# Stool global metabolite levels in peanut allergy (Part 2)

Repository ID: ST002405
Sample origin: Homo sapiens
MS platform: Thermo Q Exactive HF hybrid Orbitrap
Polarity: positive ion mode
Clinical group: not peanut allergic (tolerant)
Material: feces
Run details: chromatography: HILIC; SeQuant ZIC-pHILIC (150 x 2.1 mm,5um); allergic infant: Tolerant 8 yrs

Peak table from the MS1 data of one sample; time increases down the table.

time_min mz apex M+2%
6.18 115.051 2.3e6 -
6.20 187.083 4.1e7 -
6.20 144.077 3.8e6 -
6.20 209.065 2.9e6 -
6.20 160.133 1.8e6 -
6.20 99.056 1.2e6 -
6.20 229.118 1.1e6 -
6.20 202.108 9.5e5 -
6.23 283.140 7.8e5 -
6.26 313.151 1.9e6 -
6.28 212.112 2.2e6 -
6.28 174.076 1.8e6 -
6.28 217.069 9.3e5 -
6.28 283.141 7.6e5 -
6.30 217.119 1.0e6 -
6.35 150.113 3.2e6 -
6.35 144.066 2.1e6 -
6.35 235.181 1.1e6 -
6.35 155.082 8.3e5 -
6.37 220.118 6.0e7 -
6.37 260.161 9.6e6 -
6.37 242.101 2.1e6 -
6.40 204.123 9.8e5 -
6.40 176.071 8.8e5 -
6.40 326.146 8.4e5 -
6.42 171.077 5.4e7 -
6.42 219.134 1.5e7 -
6.42 136.062 5.1e6 -
6.42 231.113 2.3e6 -
6.42 383.148 1.6e6 4
6.42 172.097 1.5e6 -
6.42 128.071 1.2e6 -
6.42 326.143 7.6e5 11
6.44 230.048 3.5e6 2
6.51 176.092 7.0e6 1
6.51 148.097 2.8e6 -
6.51 246.145 1.5e6 -
6.58 137.046 5.1e6 -
6.58 255.145 1.4e6 -
6.58 176.128 1.1e6 -
